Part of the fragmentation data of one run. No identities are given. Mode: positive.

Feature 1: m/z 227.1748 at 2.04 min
mz	Rel. Int.
83.0860	100
168.1431	100
43.0176	50
55.0584	50
56.0240	50
57.0363	50
70.0644	50
71.0702	50
78.0323	50
79.0548	50
80.0614	50
81.0731	50
82.9848	50
86.0611	50
95.0836	50
96.0839	50
100.1106	50
110.1027	50
112.0444	50
116.0182	50
135.9508	50
137.8170	50
163.0810	50
181.0904	50
209.0976	50
210.1944	50
131.0873	43
134.1445	43
136.0753	43
137.0196	43
139.9701	43
143.0394	43
145.0094	43
146.8139	43
147.8459	43
149.0051	43

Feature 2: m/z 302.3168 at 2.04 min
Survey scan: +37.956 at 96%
mz	Rel. Int.
60.0447	100
57.0692	27
67.0565	27
81.0680	27
256.1082	27
257.1190	27
284.3055	27
44.0496	14
47.0078	14
50.0026	14
55.0563	14
70.0655	14
72.0558	14
83.0847	14
85.0433	14
88.0779	14
96.1128	14
104.1324	14
105.0623	14
109.1066	14
112.0771	14
120.0859	14
136.0638	14
136.8601	14
167.1096	14
178.0902	14
180.0404	14
194.1319	14
195.1849	14
197.2144	14
209.8889	14
223.0022	14
226.2501	14
246.2196	14
251.9821	14
254.2941	14

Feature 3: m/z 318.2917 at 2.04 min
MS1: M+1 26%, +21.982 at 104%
mz	Rel. Int.
91.0571	100
226.2247	100
58.0683	80
60.0447	80
61.0277	40
86.1002	40
103.0582	40
113.0598	40
148.0870	40
256.2723	40
43.0535	20
57.0246	20
63.0745	20
70.0479	20
83.0630	20
100.8939	20
109.1022	20
111.1136	20
114.0707	20
116.0924	20
147.0899	20
151.0483	20
155.1171	20
173.7879	20
180.8409	20
197.0151	20
204.1042	20
229.1448	20
254.0768	20
258.0821	20
264.2596	20
264.9409	20
282.2830	20
301.2179	20
314.9420	20
210.2270	17

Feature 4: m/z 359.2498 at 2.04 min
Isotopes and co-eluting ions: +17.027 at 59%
mz	Rel. Int.
238.2298	100
314.2241	100
269.1136	75
296.2191	75
92.0360	50
95.0878	50
157.0819	50
262.2257	50
279.1866	50
280.2348	50
359.2499	50
69.9891	25
80.1004	25
81.0705	25
91.0545	25
97.0285	25
113.0852	25
116.0318	25
124.1673	25
126.0962	25
127.0575	25
137.0476	25
143.8474	25
146.1115	25
193.1736	25
203.1597	25
213.0484	25
217.1687	25
234.1714	25
235.0798	25
243.1047	25
253.1703	25
268.2198	25
271.0954	25
308.8562	25
312.9747	25

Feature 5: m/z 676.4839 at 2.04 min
mz	Rel. Int.
184.0775	100
535.4891	4

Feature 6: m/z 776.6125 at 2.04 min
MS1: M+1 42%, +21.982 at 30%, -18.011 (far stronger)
mz	Rel. Int.
776.6115	100
184.0775	70
758.6035	10
676.5268	8

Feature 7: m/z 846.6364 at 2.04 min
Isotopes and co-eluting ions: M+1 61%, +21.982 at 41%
mz	Rel. Int.
776.6154	100
846.6290	87
184.0813	46
758.5958	14
787.4980	11
705.6118	9
457.7801	6
717.4691	6
828.5663	6
843.9935	6

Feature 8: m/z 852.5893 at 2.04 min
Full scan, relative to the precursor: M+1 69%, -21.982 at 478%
mz	Rel. Int.
852.5769	100
184.0775	69
846.5881	20
793.5119	9
141.1765	6
241.9601	6
662.6461	6
754.5948	6
787.5059	6
834.5804	6
134.9938	3
144.0362	3
155.0698	3
185.0952	3
209.7525	3
218.1681	3
219.8132	3
261.8754	3
297.2577	3
299.7878	3
371.4450	3
378.4387	3
391.1443	3
392.1344	3
398.3341	3
404.9218	3
449.1165	3
452.9428	3
463.4263	3
478.3816	3
556.3160	3
563.3321	3
575.5189	3
593.9682	3
621.7061	3
695.9871	3

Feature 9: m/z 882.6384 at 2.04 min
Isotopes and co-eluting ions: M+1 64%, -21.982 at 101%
mz	Rel. Int.
882.6414	100
184.0813	36
852.6057	5
879.9045	2
287.2228	1
522.6978	1
823.5657	1
864.5477	1

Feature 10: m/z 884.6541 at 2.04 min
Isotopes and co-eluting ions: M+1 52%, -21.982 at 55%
mz	Rel. Int.
884.6508	100
184.0794	22
882.6331	7
825.5673	1

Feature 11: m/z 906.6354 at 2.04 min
mz	Rel. Int.
884.6508	100
906.6473	31
184.0832	9
293.9160	3
309.8919	3
847.5698	3

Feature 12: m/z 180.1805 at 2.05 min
mz	Rel. Int.
45.0354	100
56.9673	50
70.0690	50
93.0703	50
96.0467	50
97.9929	50
107.0552	50
131.8962	50
138.0447	50
41.0379	25
55.0281	25
57.0734	25
62.9328	25
68.0243	25
77.0459	25
79.0573	25
81.0718	25
83.0668	25
89.0380	25
91.0598	25
95.0302	25
99.9728	25
104.0821	25
112.0667	25
120.0781	25
132.0625	25
134.0630	25
135.9949	25
137.0574	25
145.1227	25
145.8482	25
151.0793	25
152.0673	25
160.0140	25
162.1007	25
165.0575	25

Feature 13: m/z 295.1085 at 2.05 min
mz	Rel. Int.
136.0621	100
107.0509	29
142.0293	29
59.0513	14
60.0828	14
83.0885	14
85.0186	14
96.0425	14
102.0363	14
102.9198	14
103.8815	14
104.9125	14
125.9604	14
149.0324	14
161.0788	14
176.8732	14
178.0808	14
179.0780	14
185.0607	14
206.0664	14
222.7650	14
235.7999	14
239.0351	14
250.8900	14
259.9615	14
276.1350	14
56.9418	12
57.0787	12
223.1973	12
224.2567	12
228.0355	12
228.2117	12
228.9894	12
229.1000	12
229.9687	12
230.9052	12

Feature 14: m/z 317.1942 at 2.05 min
mz	Rel. Int.
147.0830	100
86.0975	37
104.0779	37
119.0884	37
115.0921	25
143.0881	25
208.1719	25
272.1282	25
42.0497	12
42.9807	12
44.0515	12
72.0557	12
78.9099	12
79.0548	12
103.8987	12
119.9919	12
125.0363	12
130.0531	12
158.1104	12
169.0919	12
175.1095	12
179.1213	12
214.0917	12
230.0753	12
258.9203	12
266.0491	12
285.1827	12
291.2428	12
296.0472	12
232.9084	11
233.9047	11
236.1130	11
237.0360	11
237.1485	11
238.7744	11
239.8245	11

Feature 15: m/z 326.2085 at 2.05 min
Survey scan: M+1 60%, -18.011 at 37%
mz	Rel. Int.
59.0480	100
57.0416	50
63.8942	50
70.0302	50
88.0357	50
91.0504	50
97.0617	50
101.0760	50
109.0669	50
113.1075	50
131.0309	50
145.1041	50
156.0092	50
158.0379	50
162.0792	50
171.0677	50
171.8517	50
177.9495	50
182.1073	50
183.1157	50
186.2326	50
186.8468	50
192.1728	50
198.9529	50
209.0996	50
220.8582	50
231.7838	50
242.8505	50
254.2155	50
259.2913	50
262.1050	50
271.9103	50
281.9335	50
282.0940	50
299.1383	50
317.1078	50

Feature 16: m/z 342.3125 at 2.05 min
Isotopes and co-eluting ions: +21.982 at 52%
mz	Rel. Int.
282.2852	100
57.0713	20
73.0121	20
81.0692	20
83.0309	20
99.0573	20
128.0192	20
135.1212	20
176.0387	20
185.1027	20
218.0891	20
219.1510	20
244.7376	20
249.2432	20
294.0171	20
298.3173	20
323.1148	20
324.1514	20
219.8693	17
222.1822	17
227.0201	17
230.0348	17
230.2927	17
233.0007	17
233.9649	17
248.7709	17
251.0748	17
252.1605	17
254.9757	17
255.1261	17
255.2406	17
256.1057	17
256.8507	17
262.1073	17
262.7060	17
264.1407	17

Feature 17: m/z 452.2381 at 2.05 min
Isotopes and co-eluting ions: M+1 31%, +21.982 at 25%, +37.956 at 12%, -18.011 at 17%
mz	Rel. Int.
120.0858	100
132.1110	20
233.1745	20
279.1888	20
50.9260	10
86.0975	10
89.0646	10
98.0625	10
104.0578	10
113.0657	10
123.1217	10
136.0687	10
146.0706	10
174.0640	10
190.9882	10
210.9509	10
266.0009	10
270.7552	10
282.2876	10
311.2664	10
322.0269	10
322.7132	10
332.8882	10
336.3330	10
342.3963	10
367.2126	10
381.9213	10
391.1719	10
414.2018	10
298.3173	9
301.9401	9
303.2162	9
303.9483	9
347.3525	9
349.0072	9
349.7716	9

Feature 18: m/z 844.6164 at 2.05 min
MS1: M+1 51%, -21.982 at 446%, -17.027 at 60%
mz	Rel. Int.
184.0812	100
844.6097	93
650.4743	55
703.6081	44
785.4875	21
186.0753	14
702.5870	14
153.1663	7
197.8562	7
198.1390	7
204.8376	7
277.1027	7
286.0425	7
309.2365	7
314.0570	7
363.8755	7
383.2792	7
395.1288	7
407.7176	7
411.7144	7
416.3498	7
434.1665	7
472.4978	7
479.6640	7
488.1067	7
501.0204	7
524.4951	7
526.1959	7
556.1168	7
577.7155	7
579.5681	7
618.1715	7
620.6094	7
632.0824	7
661.5355	7
668.4394	7

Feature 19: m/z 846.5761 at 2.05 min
mz	Rel. Int.
184.0793	100
705.6151	23
787.5054	23
844.5648	23
703.5782	17
148.0954	6
162.9625	6
173.8175	6
190.9785	6
214.1492	6
234.2573	6
242.9994	6
244.1070	6
253.7139	6
298.7058	6
338.2043	6
351.4321	6
355.1858	6
383.3453	6
401.7238	6
526.7150	6
555.3978	6
564.2561	6
590.3087	6
620.4238	6
627.5503	6
630.2711	6
661.0115	6
663.4708	6
678.6372	6
693.5123	6
700.5174	6
709.2745	6
726.5354	6
757.5583	6
778.7509	6

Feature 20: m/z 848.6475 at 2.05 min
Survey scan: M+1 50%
mz	Rel. Int.
184.0736	100
846.6326	49
830.5816	22
86.1002	11
185.0836	11
375.1049	11
707.6063	11
789.5181	11
812.5756	11
831.5540	11
180.8237	5
207.7665	5
231.2492	5
245.7918	5
249.0148	5
251.3109	5
256.9386	5
266.0812	5
283.0791	5
315.7004	5
318.0144	5
319.3165	5
325.9808	5
339.0292	5
339.2984	5
342.9323	5
359.4282	5
367.7892	5
424.1139	5
434.9868	5
454.7509	5
455.1196	5
466.8329	5
564.0058	5
566.7794	5
597.1129	5

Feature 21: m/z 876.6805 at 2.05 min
mz	Rel. Int.
858.6481	100
876.6887	67
184.0793	37
601.5270	14
799.5244	9
58.9314	5
211.0183	5
214.1657	5
229.1127	5
239.0786	5
240.1990	5
262.0481	5
291.1852	5
315.1064	5
323.1198	5
351.8748	5
355.2255	5
365.9587	5
410.8878	5
420.7372	5
425.4955	5
427.1002	5
435.1099	5
570.0663	5
577.0333	5
577.5297	5
610.4561	5
617.8117	5
662.4431	5
675.5727	5
699.0117	5
714.5317	5
731.5519	5
752.5613	5
760.6133	5
803.5828	5

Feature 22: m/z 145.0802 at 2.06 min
mz	Rel. Int.
62.9306	100
82.0287	29
91.0544	29
118.0707	29
54.0329	19
99.0559	19
44.0058	10
67.9142	10
81.0591	10
88.0753	10
89.9727	10
100.0627	10
103.9603	10
117.0665	10
132.8308	10
135.9539	10
42.9512	8
46.0559	8
48.0591	8
54.9239	8
59.9521	8
63.9155	8
108.9715	8
109.8682	8
110.9536	8
115.0122	8
118.9121	8
119.9703	8
120.0735	8
120.9993	8
122.9939	8
123.9074	8
124.1594	8
125.1605	8
126.0030	8
128.0081	8

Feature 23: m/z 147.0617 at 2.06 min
mz	Rel. Int.
64.9296	100
84.0456	97
56.0524	27
62.9328	27
105.9544	27
119.0639	27
120.0396	27
130.0483	27
41.0397	14
51.0303	14
65.0383	14
66.0144	14
77.0410	14
78.0359	14
91.0598	14
92.0495	14
102.0505	14
129.0469	14
133.9638	14
43.0305	12
44.0682	12
44.9411	12
45.9720	12
57.0702	12
64.0437	12
68.0498	12
72.0462	12
76.1063	12
106.1165	12
107.0232	12
110.0893	12
113.0418	12
116.8811	12
117.0574	12
117.9898	12
122.0000	12

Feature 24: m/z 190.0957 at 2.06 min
mz	Rel. Int.
58.9951	100
86.0949	40
145.0787	40
173.0753	40
41.0379	20
43.0415	20
46.9000	20
58.0640	20
61.0112	20
67.0645	20
69.0762	20
74.0243	20
81.0654	20
86.9905	20
88.0251	20
100.0459	20
105.0018	20
109.0405	20
113.8771	20
117.0589	20
122.8303	20
123.9715	20
124.9891	20
135.0526	20
139.0057	20
161.1716	20
166.2114	20
172.0470	20
174.9384	20
179.1006	20
183.9821	20
48.9665	17
143.9130	17
144.0817	17
144.8790	17
147.0643	17

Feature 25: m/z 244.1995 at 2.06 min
mz	Rel. Int.
83.0872	100
55.0552	84
81.0692	78
95.0877	59
57.0713	57
93.0717	50
67.0553	47
107.0858	44
180.1780	43
71.0879	38
69.0692	38
121.1059	36
100.0782	34
208.1739	32
79.0560	31
43.0554	29
163.1527	29
111.0810	28
44.0496	25
97.1018	24
86.0610	19
130.0675	19
124.1140	15
41.0415	14
62.0618	14
109.1050	14
131.0856	14
173.1400	14
85.1055	11
96.0797	11
99.0825	11
110.0982	11
114.0961	11
135.1195	11
138.1305	11
123.1202	8

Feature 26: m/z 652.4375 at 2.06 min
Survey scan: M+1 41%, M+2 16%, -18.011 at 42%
mz	Rel. Int.
184.0774	100
635.4010	80
133.0901	71
89.0619	57
652.4400	56
83.0885	42
177.1200	42
244.2761	42
55.0573	28
163.1491	28
180.1837	28
185.0836	28
186.0887	28
219.1302	28
221.1465	28
67.0553	14
81.0743	14
86.0610	14
97.1032	14
111.0780	14
137.0623	14
149.1474	14
208.7684	14
209.1626	14
235.2974	14
265.1810	14
280.7572	14
285.3109	14
309.2439	14
321.9790	14
340.7133	14
353.2180	14
360.8017	14
366.9838	14
429.1502	14
440.4410	14

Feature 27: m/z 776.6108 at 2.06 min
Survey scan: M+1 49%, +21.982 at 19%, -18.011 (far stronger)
mz	Rel. Int.
776.6150	100
184.0793	58
758.5992	10
522.3698	2

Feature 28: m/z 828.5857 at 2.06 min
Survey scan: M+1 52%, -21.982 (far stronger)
mz	Rel. Int.
828.5860	100
184.0812	26
776.6033	22
769.4995	7
645.5016	4
758.5837	3
86.0975	1
484.2456	1
522.3762	1
623.5327	1
635.5320	1
646.4482	1

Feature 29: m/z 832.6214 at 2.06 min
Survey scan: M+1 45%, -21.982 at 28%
mz	Rel. Int.
832.6241	100
184.0812	37

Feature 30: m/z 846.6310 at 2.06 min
mz	Rel. Int.
832.6241	100
184.0812	16

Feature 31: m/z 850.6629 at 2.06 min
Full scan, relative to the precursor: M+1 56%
mz	Rel. Int.
850.6612	100
184.0812	52
846.5999	40
787.5173	14
832.6161	14
86.0949	7
185.0836	7
186.0830	7
659.2097	7
709.6489	7
46.0311	3
69.0715	3
74.0122	3
129.8528	3
134.9693	3
170.9740	3
182.0751	3
233.7779	3
267.9620	3
281.8698	3
290.1956	3
291.0581	3
312.0007	3
350.4001	3
351.9750	3
399.0102	3
412.1279	3
412.7730	3
418.3107	3
454.0080	3
478.5412	3
556.4781	3
565.8831	3
575.5186	3
592.0035	3
596.8965	3

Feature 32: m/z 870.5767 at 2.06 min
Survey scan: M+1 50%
mz	Rel. Int.
860.6589	100
184.0755	18
729.6260	7
811.4983	6

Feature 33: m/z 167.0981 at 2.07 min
mz	Rel. Int.
81.0477	100
122.0745	24
139.1001	10
94.0681	8
54.0349	4
150.0601	4

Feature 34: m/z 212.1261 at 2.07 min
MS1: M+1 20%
mz	Rel. Int.
81.0452	100
125.0724	57
94.0695	36
119.0623	36
77.0397	22
122.0760	22
191.0950	22
67.0541	14
68.0533	14
89.0645	14
92.0508	14
131.9624	14
139.0984	14
195.0885	14
212.1262	14
41.9267	7
45.0391	7
70.0667	7
71.0287	7
107.0697	7
110.0745	7
111.0602	7
122.9970	7
124.0826	7
135.0574	7
138.9940	7
151.0586	7
153.0776	7
156.0636	7
162.0416	7
163.9615	7
166.1606	7
167.0876	7
169.0901	7
185.0989	7
196.0830	7

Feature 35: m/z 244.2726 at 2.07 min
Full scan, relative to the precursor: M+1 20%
mz	Rel. Int.
69.0715	100
83.0872	88
95.0891	85
97.1032	78
81.0717	70
107.0857	58
121.1028	46
180.1779	45
57.0692	42
55.0552	41
79.0572	38
130.0675	31
124.1155	27
67.0564	27
93.0730	26
244.2716	25
62.0607	23
71.0867	23
43.0581	20
163.1563	19
91.0557	19
100.0796	17
125.1038	17
84.0843	14
85.0665	14
86.0623	14
110.1011	14
111.0854	14
138.1355	14
181.1640	14
198.1865	14
41.0406	10
44.0524	10
96.0838	10
114.0976	10
131.0904	10

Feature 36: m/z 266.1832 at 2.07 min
mz	Rel. Int.
136.0637	100
244.2694	21
59.0502	14
87.0442	14
100.0824	14
103.0381	14
107.0843	14
40.0687	7
41.9877	7
56.0503	7
57.0702	7
63.0589	7
67.0380	7
71.0879	7
73.0277	7
78.9885	7
79.9985	7
81.0679	7
93.0743	7
95.0849	7
112.0443	7
114.1021	7
114.8675	7
119.0408	7
121.1028	7
123.0562	7
128.0749	7
130.0739	7
134.9252	7
138.0975	7
149.0358	7
151.0465	7
157.9407	7
163.1527	7
177.0507	7
180.1779	7

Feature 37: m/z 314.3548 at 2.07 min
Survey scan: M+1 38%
mz	Rel. Int.
314.3534	100
90.0941	22
70.0690	14
72.0796	14
130.0659	14
136.0670	14
137.0688	14
158.0874	14
256.2744	14
280.1311	14
44.0496	7
47.9675	7
52.0524	7
57.0713	7
58.0511	7
60.0446	7
84.8929	7
86.0962	7
88.0765	7
97.0104	7
120.0581	7
127.0796	7
195.8981	7
206.1269	7
230.1882	7
234.1174	7
247.9602	7
256.1034	7
259.1237	7
270.2974	7
278.2619	7
281.2684	7
212.8821	6
214.9623	6
217.8816	6
218.8847	6

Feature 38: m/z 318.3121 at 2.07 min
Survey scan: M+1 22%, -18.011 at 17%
mz	Rel. Int.
60.0446	100
314.3559	60
42.0333	40
282.2757	40
42.9604	20
56.0440	20
57.0575	20
69.0715	20
71.0879	20
83.0783	20
84.0882	20
103.1394	20
113.0612	20
116.0771	20
120.0858	20
130.1701	20
144.0850	20
151.1553	20
153.1141	20
167.0531	20
182.0162	20
204.2486	20
205.0649	20
206.8781	20
236.0309	20
256.2384	20
257.1165	20
264.8698	20
268.7401	20
288.1451	20
299.3692	20
300.3012	20
305.3587	20
310.0550	20
313.2580	20
214.9603	17

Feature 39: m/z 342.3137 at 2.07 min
mz	Rel. Int.
282.2828	100
342.3104	49
89.0606	33
99.0601	33
44.0524	16
59.0491	16
62.0385	16
95.9792	16
100.0388	16
103.0096	16
108.0930	16
113.0582	16
125.0614	16
158.0661	16
160.0637	16
165.9234	16
170.0930	16
183.1176	16
196.1322	16
210.2697	16
221.0503	16
232.1454	16
242.0233	16
264.2297	16
284.1844	16
291.0461	16
295.7377	16
299.0896	16
302.8883	16
308.0735	16
315.1188	16
324.1614	16
222.7964	14
223.8822	14
224.0126	14
225.8928	14

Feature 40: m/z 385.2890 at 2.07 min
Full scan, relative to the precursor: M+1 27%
mz	Rel. Int.
67.0553	100
79.0597	75
84.0482	50
93.0703	50
95.0877	50
119.0899	50
124.9970	50
130.0530	50
133.1079	50
149.9224	50
156.0390	50
282.2875	50
42.0406	25
54.9916	25
65.0315	25
76.9879	25
109.1006	25
110.0495	25
113.0343	25
117.0878	25
121.9053	25
129.0613	25
137.0211	25
145.1108	25
162.0309	25
171.1210	25
173.1381	25
182.0447	25
203.9435	25
216.8849	25
223.1552	25
237.7656	25
238.7983	25
256.2834	25
261.0616	25
287.0154	25

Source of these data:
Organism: Homo sapiens
Mass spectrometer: ABI Sciex 6600 TripleTOF
Study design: Untargeted metabolomics of MCF-7 breast cancer cells comparing control cells with YEATS4 knockdown cells. The study tests how this histone crotonylation reader affects fatty acid metabolism. Pooled QC samples were also run.
Preparation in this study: Cells extracted with acetonitrile:methanol:water 2:2:1 with labeled internal standards, homogenized, sonicated, dried, reconstituted in 50% acetonitrile; HILIC (BEH Amide) UPLC with TripleTOF 6600 IDA, positive mode.
Genotype: wild type
Material: breast cancer cells
Strain: MCF-7
Sample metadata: chromatography: Reversed phase; ACQUITY UPLC BEH Amide (100 x 2.1mm,1.7um)
Title: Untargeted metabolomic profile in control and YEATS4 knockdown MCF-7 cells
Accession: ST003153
